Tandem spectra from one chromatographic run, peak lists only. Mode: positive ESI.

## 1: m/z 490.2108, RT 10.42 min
155.0628   100
120.0802   26
274.1429   16
70.0647   14
86.0052   12
488.3002   11
113.0591   11
156.0660   9
191.1786   7
488.2115   4
157.0592   4
95.0848   4
134.0956   4
123.1160   3
121.0831   3
490.2112   2
296.1111   2

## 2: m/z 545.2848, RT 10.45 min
353.0972   100
191.1784   32
354.1008   15
178.0492   14
545.2844   12
95.0854   10
218.0439   9
135.1162   6
220.0600   6
180.0645   5
192.1818   5
355.1093   5
121.1003   4
352.1126   4
109.1006   4
335.0886   4
224.0555   3
149.1318   3
174.0545   3
148.0600   3
307.0918   2
152.0341   2

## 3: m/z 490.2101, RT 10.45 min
155.0630   100
120.0801   28
70.0647   16
86.0054   14
274.1431   8
156.0659   7
488.3015   7
113.0590   6
191.1785   4
157.0591   4
488.2134   4
123.1164   3
134.0964   3
334.1573   3
121.0835   2
490.2118   2

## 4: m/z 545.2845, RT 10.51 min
353.0972   100
191.1786   34
354.1006   17
178.0492   15
545.2845   14
95.0851   12
218.0435   10
220.0594   6
109.1006   5
192.1824   5
355.1080   5
135.1160   5
180.0651   4
224.0552   4
121.1010   4
307.0925   4
335.0869   3
149.1312   3
352.1148   3
174.0538   3
148.0601   3

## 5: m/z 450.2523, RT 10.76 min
256.0631   100
192.0649   35
191.1788   35
164.0336   21
105.0364   17
257.0664   14
448.2515   13
95.0851   10
258.0771   10
192.1822   7
135.1160   6
193.0686   5
164.0702   4
109.1002   4
149.1315   4
194.0801   4
430.2415   4
121.1005   4
107.0849   4
238.0527   3
166.0486   2

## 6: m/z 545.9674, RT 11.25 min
143.0629   100
112.0209   61
187.9788   38
545.9684   29
189.9762   28
86.0054   22
543.9720   15
543.3432   12
351.1542   8
152.0023   7
191.9730   6
191.1794   5
351.1188   5
544.3437   5
144.0657   4
95.0855   4
153.9989   4
116.0250   4
113.0241   3
403.9116   3
405.9096   2
116.0700   2

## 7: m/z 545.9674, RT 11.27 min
143.0630   100
112.0210   68
187.9788   39
189.9760   33
545.9681   33
86.0055   23
543.9714   15
152.0020   9
144.0658   7
543.3417   6
191.9726   5
153.9993   5
113.0236   4
351.1546   4
191.1787   3
544.3438   3
351.1185   3
116.0256   3
403.9117   3
122.9762   3
145.0593   3
405.9083   2

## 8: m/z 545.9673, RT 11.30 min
143.0632   100
112.0210   80
187.9790   50
189.9759   42
545.9688   33
86.0054   33
543.9721   15
152.0022   12
191.9733   7
144.0659   6
153.9995   5
122.9758   4
113.0242   4
116.0256   4
543.3431   4
403.9124   3
145.0590   3
114.0172   3
405.9095   2
351.1546   2
190.9790   2
188.9822   2

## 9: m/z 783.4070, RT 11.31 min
379.1877   100
427.2094   42
380.1916   22
237.0367   19
189.0154   12
428.2122   10
783.4091   3
381.1942   3

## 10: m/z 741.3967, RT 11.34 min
379.1876   100
380.1910   24
189.0152   13
381.1945   5
191.1789   2

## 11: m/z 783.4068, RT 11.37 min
379.1874   100
427.2087   39
380.1909   24
237.0364   16
189.0153   13
428.2124   9
381.1939   4
783.4083   3
191.1790   2

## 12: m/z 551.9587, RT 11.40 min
143.0631   100
112.0210   67
549.9623   51
189.9760   37
191.9729   35
86.0058   24
551.9608   14
144.0658   14
145.0593   11
548.9676   11
114.0172   8
113.0238   8
153.9992   6
193.9698   6
187.9795   5
407.9039   5
88.0010   5
550.2263   4
155.9962   4
190.9795   4
549.3508   3
116.0257   3

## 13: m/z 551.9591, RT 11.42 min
143.0631   100
112.0209   72
549.9621   60
189.9761   36
191.9728   35
86.0054   25
551.9600   15
144.0658   13
145.0588   12
548.9685   12
153.9990   9
113.0237   8
187.9792   7
114.0164   7
193.9691   7
549.3515   5
407.9035   4
550.2270   4
190.9795   4
192.9762   4
152.0021   4
155.9964   4

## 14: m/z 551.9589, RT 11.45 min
143.0631   100
112.0211   70
549.9631   50
189.9757   38
191.9730   35
86.0052   24
551.9611   14
144.0661   13
548.9698   11
145.0591   10
114.0167   9
153.9995   8
113.0239   7
549.3516   6
187.9792   5
550.2246   5
407.9063   5
88.0015   5
193.9703   4
191.1796   4

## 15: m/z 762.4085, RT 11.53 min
379.1877   100
380.1909   23
189.0151   16
404.1962   10
400.2478   7
384.2297   6
357.2056   3
381.1949   3
406.1998   3
405.1998   3

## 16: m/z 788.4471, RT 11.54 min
384.2298   100
427.2087   44
386.2276   32
380.1914   31
379.1877   29
237.0364   26
428.2120   25
385.2339   24
116.0699   20
400.2478   19
381.1950   13
184.0726   12
189.0149   9
404.1960   9
429.2161   9
406.2085   8
191.1793   6
401.2516   6
387.2293   5
238.0402   5
382.2113   4
121.1007   3

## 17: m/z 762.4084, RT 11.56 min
379.1877   100
380.1910   21
189.0152   14
404.1963   11
357.2054   6
384.2303   6
400.2482   6
406.1970   4
405.2001   3
381.1956   2

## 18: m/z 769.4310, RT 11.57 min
379.1875   100
384.2297   30
380.1907   25
189.0150   11
386.2278   10
385.2332   6
116.0703   6
381.1950   3
414.2635   3
406.2112   2
191.1789   2
387.2297   2
413.2295   2

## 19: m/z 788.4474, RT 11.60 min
384.2295   100
427.2095   29
400.2486   29
386.2270   27
385.2333   25
237.0366   24
379.1877   24
380.1913   22
116.0702   17
428.2125   16
184.0722   13
429.2160   7
189.0154   7
401.2519   7
387.2303   7
381.1950   7
404.1957   6
238.0400   6
191.1785   5
406.2128   5
382.2123   4
121.1008   3

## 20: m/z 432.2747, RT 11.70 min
239.0841   100
432.2750   65
241.0994   63
95.0850   46
89.0416   32
191.1789   25
135.1161   23
240.0690   21
109.1007   20
121.1004   18
430.2938   9
242.1022   9
107.0846   8
93.0693   8
180.0887   7
242.0643   6
149.1311   5
81.0691   5
138.0542   5
192.1820   4
96.0884   4
165.0640   4

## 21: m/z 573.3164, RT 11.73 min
381.1289   100
206.0805   32
191.1787   28
382.1322   19
380.1445   14
208.0959   13
573.3167   12
95.0851   9
148.0592   5
383.1402   5
335.1226   4
192.1818   4
135.1163   4
109.1006   4
207.0839   4
178.0862   3
152.0332   3
121.1005   3
164.0338   3
263.1023   3
277.1182   2
363.1182   2

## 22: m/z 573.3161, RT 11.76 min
381.1292   100
206.0803   33
191.1789   29
382.1319   18
380.1451   16
208.0957   12
573.3172   12
95.0850   10
148.0597   5
383.1404   5
192.1815   5
135.1166   5
335.1236   4
207.0837   4
109.1005   3
277.1173   3
121.1010   3
178.0860   3
164.0338   2
363.1187   2
107.0851   2
149.1323   2

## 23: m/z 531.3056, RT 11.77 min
339.1184   100
191.1790   35
340.1211   18
531.3071   15
95.0853   14
341.1316   10
135.1153   7
206.0798   7
121.1006   6
192.1829   6
142.0856   6
208.0970   6
194.0454   5
187.1088   5
109.1015   5

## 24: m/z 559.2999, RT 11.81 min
367.1130   100
206.0804   38
191.1785   29
368.1161   18
557.3589   14
208.0956   13
559.2998   10
95.0848   10
365.1704   9
369.1265   6
135.1161   6
201.9946   5
109.1001   5
207.0842   5
203.9914   4
121.0995   4
134.0437   4
152.0342   3
192.1801   3

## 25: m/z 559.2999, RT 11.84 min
367.1130   100
206.0805   37
191.1786   27
368.1165   17
557.3585   14
559.3006   14
208.0959   12
95.0850   9
201.9943   9
365.1708   9
121.1006   5
135.1162   5
203.9907   5
109.1005   4
369.1242   4
134.0436   4
107.0847   4
184.0738   3

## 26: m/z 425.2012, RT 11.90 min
99.0435   100
425.2015   51
327.1645   28
237.0361   28
291.1880   11
373.2007   10
329.1626   9
374.2041   7
328.1672   5
100.0470   4
248.1461   4
189.1632   4
161.1318   4
85.0283   3
119.0850   3
95.0851   3
292.1917   2
341.1755   2
151.0017   2
133.1005   2

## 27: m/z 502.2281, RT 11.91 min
134.0956   100
348.1717   67
350.1693   22
349.1753   13
123.1163   9
135.0989   8
311.1044   5
95.0847   4
351.1714   4
151.1111   3
81.0694   3
191.1779   3
133.1003   3
307.0911   3
93.0687   3

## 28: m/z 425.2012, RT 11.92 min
99.0436   100
425.2010   42
327.1647   24
237.0364   21
291.1884   13
329.1626   7
373.2003   7
374.2036   5
100.0470   5
328.1687   4
189.1632   3
248.1458   3
161.1317   3
119.0849   3
85.0282   3
292.1916   3
95.0854   2
133.1006   2

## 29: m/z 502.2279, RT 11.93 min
134.0958   100
348.1717   67
350.1695   18
349.1746   13
123.1163   11
135.0984   9
311.1050   5
151.1107   4
351.1718   4
133.0999   4
95.0844   4
191.1786   3

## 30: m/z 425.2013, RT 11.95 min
99.0436   100
425.2017   41
327.1651   25
237.0361   15
291.1885   13
329.1622   7
373.2008   6
100.0473   5
328.1674   5
248.1461   4
374.2044   3
85.0286   3
189.1628   3
161.1315   3
119.0852   2
95.0851   2
151.0022   2
133.1006   2

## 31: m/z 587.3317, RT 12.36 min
395.1446   100
220.0962   30
191.1789   28
396.1483   17
587.3334   14
222.1117   13
95.0851   11
394.1610   7
148.0599   7
397.1563   6
135.1159   6
192.1824   5
152.0348   4
169.0486   4
221.0987   4
109.1012   3
349.1400   3
130.0493   3
121.1001   3
149.1321   3
102.0542   3

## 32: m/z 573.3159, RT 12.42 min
381.1286   100
220.0959   32
191.1784   26
382.1316   16
222.1116   14
573.3171   13
95.0850   10
383.1405   6
221.0999   5
109.1001   4
134.0441   4
135.1163   4
192.1811   3
164.0337   3
152.0336   3
121.1008   3
107.0851   2
149.1312   2

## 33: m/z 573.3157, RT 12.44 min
381.1287   100
220.0960   30
191.1788   25
382.1321   18
222.1118   15
573.3177   12
95.0850   8
383.1401   6
152.0341   6
221.0993   5
134.0440   5
135.1157   4
164.0337   4
109.1007   3
121.1007   3
192.1828   3
107.0846   3
149.1316   2

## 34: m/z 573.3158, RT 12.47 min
381.1284   100
220.0959   29
191.1790   25
382.1316   16
222.1115   15
573.3176   13
95.0851   9
152.0336   5
383.1407   5
121.1006   4
164.0336   4
135.1159   4
109.0999   4
221.1004   4
192.1815   3
134.0438   3
107.0839   3
223.1149   2

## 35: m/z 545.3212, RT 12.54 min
353.1341   100
191.1786   24
354.1375   16
95.0853   12
545.3211   11
220.0960   8
196.0595   7
355.1466   7
132.1009   6
135.1156   6
194.0437   6
109.1006   5
121.1012   5
178.0494   5
86.0962   4

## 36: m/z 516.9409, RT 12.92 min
242.9734   100
244.9704   83
179.0018   61
206.9969   47
180.9988   31
143.0252   30
208.9939   25
323.1231   25
246.9677   14
516.9415   11
171.0204   9
144.0322   9
243.9772   9
145.0224   8
191.1789   8
245.9743   6
95.0852   5
255.9514   5
180.0057   5
514.9443   5
324.1267   5
272.9774   4

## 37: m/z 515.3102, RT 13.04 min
323.1231   100
242.9734   31
191.1790   28
244.9705   17
324.1269   16
179.0018   14
164.0333   14
206.9968   11
166.0490   10
95.0849   10
325.1372   10
277.1175   9
515.3119   9
132.1014   7
143.0252   7
86.0961   6
192.0284   6
135.1161   6
180.9988   5
109.1005   4
192.1825   4
208.9936   4

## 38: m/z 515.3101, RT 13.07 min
323.1231   100
242.9734   33
191.1786   30
244.9707   17
324.1265   17
179.0016   16
164.0332   14
206.9964   13
325.1377   11
166.0494   11
95.0850   11
277.1175   10
515.3114   8
143.0251   8
192.0281   7
86.0962   6
132.1010   6
135.1156   6
109.1004   5
180.9985   5
208.9928   4
121.1006   4

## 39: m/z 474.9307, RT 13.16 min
255.9511   100
257.9481   92
132.9743   87
183.9977   80
474.9312   49
185.9949   25
134.9711   21
203.9915   21
201.9950   20
86.0057   19
472.9347   19
259.9451   19
444.2391   17
122.9758   12
256.9552   9
288.9899   8
219.9747   8
185.0016   8
286.9937   8
166.0180   8
191.1792   7
258.9508   6

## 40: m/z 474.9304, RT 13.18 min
255.9508   100
257.9481   95
132.9743   85
183.9974   81
474.9309   45
185.9948   23
134.9710   22
201.9944   21
203.9917   19
259.9446   18
472.9339   18
86.0055   16
219.9755   12
286.9930   10
444.2383   9
122.9755   9
256.9536   9
166.0180   9
130.0411   8
288.9899   8
191.1785   8
185.0020   8

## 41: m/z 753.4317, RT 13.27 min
381.2036   100
395.2193   80
382.2068   24
396.2221   20
189.0154   14
363.1935   5
379.1882   4
397.2273   4
397.1994   3
383.2104   3
399.2148   3
191.0305   2
191.1789   2
394.2107   2

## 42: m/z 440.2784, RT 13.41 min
440.2789   100
250.1065   65
95.0849   21
191.1783   17
246.0868   15
251.1097   11
135.1159   9
121.1004   9
109.1002   8
252.0861   5
107.0845   5
218.0814   4
149.1318   4
422.2680   3
81.0696   3
206.0797   3
93.0689   3
438.2749   3
236.0918   3
110.0710   3
219.0880   2
192.1824   2

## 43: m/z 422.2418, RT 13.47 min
422.2432   100
191.1792   7
236.0917   5
95.0854   5
109.1007   4
121.1018   3

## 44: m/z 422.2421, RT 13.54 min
422.2429   100
95.0855   3
86.0969   3

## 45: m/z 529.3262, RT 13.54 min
337.1390   100
191.1788   27
338.1423   18
220.0962   15
178.0492   14
95.0852   12
222.1116   12
130.0643   12
529.3279   8
180.0645   7
135.1158   6
339.1514   6
192.1819   5
121.1010   5
109.1005   5
132.1006   3
339.0970   3
164.0331   3
152.0344   3

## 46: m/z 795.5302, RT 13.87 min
426.2994   100
180.1011   73
134.0958   29
427.3029   29
370.2372   28
181.1048   8
371.2409   7
428.3059   5
184.0724   3
121.1006   3
135.0991   2
135.1162   2
97.0646   2

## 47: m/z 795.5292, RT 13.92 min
426.2994   100
180.1013   81
134.0958   34
370.2371   28
427.3030   27
181.1045   9
371.2404   7
428.3060   4
135.0991   3
121.1007   3
135.1161   3
97.0644   2
368.2219   2
109.1009   2

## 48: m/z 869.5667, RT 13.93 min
426.2996   100
180.1011   62
448.2816   44
427.3031   28
134.0958   20
181.1046   6
449.2852   6
428.3066   4

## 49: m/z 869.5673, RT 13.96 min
426.2998   100
180.1012   62
448.2819   47
427.3032   29
134.0957   20
181.1047   7
449.2852   6
428.3067   4
135.0990   2

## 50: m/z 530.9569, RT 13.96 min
242.9739   100
244.9706   80
179.0022   52
206.9969   48
286.9934   29
180.9995   28
288.9905   26
143.0253   25
208.9941   23
201.9943   16
246.9684   14
203.9918   12
530.9583   11
171.0202   9
144.0324   8
243.9769   8
245.9741   8
86.0055   6
528.9608   5
290.9890   5
208.0006   4
180.0052   4

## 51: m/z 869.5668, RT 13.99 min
426.3001   100
180.1014   62
448.2823   57
427.3036   29
134.0960   21
449.2859   7
181.1048   6
428.3067   4
135.0990   2

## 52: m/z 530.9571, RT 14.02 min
242.9733   100
244.9704   81
179.0015   56
206.9967   45
286.9933   34
288.9899   30
180.9987   28
143.0252   26
208.9934   23
246.9679   17
201.9944   15
203.9915   14
530.9594   10
243.9771   9
171.0198   9
145.0227   6
245.9742   6
180.0055   6
144.0315   6
528.9597   5
290.9866   5
86.0056   4

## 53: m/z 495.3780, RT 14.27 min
466.2585   100
450.3212   36
392.2223   18
390.2997   13
467.2619   10
451.3240   10
434.2331   8
95.0849   7
109.1004   6
406.2382   5
191.1782   5
123.1159   4
393.2273   4
328.1177   4
81.0694   4
424.2464   4
391.3012   4
121.1005   4
364.2271   3
163.1479   3
107.0851   3
259.1078   3

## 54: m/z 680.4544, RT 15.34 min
306.1363   100
126.0213   42
121.1005   38
288.1252   29
163.1112   28
139.1110   23
135.1160   16
680.4531   15
307.1392   14
93.0689   9
81.0691   7
324.1451   7
181.1206   5
107.0845   5

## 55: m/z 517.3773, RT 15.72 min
517.3788   100
325.1906   73
327.2062   34
326.1949   17
95.0851   8
328.2099   7
191.1791   6
236.1505   5
135.1158   5
109.1003   4
121.1010   4
221.1278   3
179.0814   3
255.1131   2
222.1352   2

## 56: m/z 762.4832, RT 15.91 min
184.0727   100
762.4833   40
730.4586   22
731.4620   10
760.5823   8
185.0751   5

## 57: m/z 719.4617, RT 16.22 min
184.0726   100
719.4629   77
148.0034   33
140.0369   30
584.3735   22
362.2350   22
528.2832   20
579.4386   19
121.1003   18
563.5035   18
126.0220   18
163.1112   17
306.1358   16
682.4720   15
310.1081   13
288.1258   12
346.1296   10
683.4752   9
704.4549   8
95.0850   8
602.3867   7
585.3758   7

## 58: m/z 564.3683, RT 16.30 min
504.3473   100
564.3683   69
505.3502   35
502.3319   13
562.3526   13
503.2444   11
532.3435   9
536.3742   8
506.3547   8
340.2847   7
503.3354   5

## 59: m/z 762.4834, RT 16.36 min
184.0731   100
762.4845   57
730.4584   30
731.4624   17
140.0377   17
185.0764   9
760.5840   8
362.2368   8
759.5728   5
168.0784   5
125.0001   4
732.4661   4

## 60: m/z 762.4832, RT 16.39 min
184.0729   100
762.4833   38
730.4600   23
140.0373   16
731.4634   11
362.2361   9
760.5869   8
185.0759   7
758.5676   4
86.0962   4
168.0778   4
759.5751   4

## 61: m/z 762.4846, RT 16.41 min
184.0729   100
762.4838   31
730.4590   19
140.0376   13
362.2366   10
731.4622   9
760.5836   9
185.0754   8
168.0797   6
759.5722   5
758.5721   4

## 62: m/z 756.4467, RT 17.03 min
756.4468   100
184.0727   74
534.2493   29
566.2759   25
724.4194   20
494.2177   17
342.0600   15
516.2382   11
725.4255   10
166.0500   10
502.2226   9
535.2525   9
567.2775   8
304.0444   7
706.4092   6
692.3945   6
189.1630   6
168.0782   6
362.0566   6
517.2436   5
374.0875   5
364.0813   5

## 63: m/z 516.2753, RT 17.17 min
516.2755   100
487.2361   15
482.2902   12
514.3148   10
488.2800   7
488.2379   6
483.2926   5
501.2499   5

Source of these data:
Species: Dactylospongia (sponge)
Sample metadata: material: frozen sponge tissue; extract: dichloromethane-methanol (1:1); method: C18 reversed phase, positive ESI, Bruker ImpactII Qq-TOF; setting: Solomon Islands
Project: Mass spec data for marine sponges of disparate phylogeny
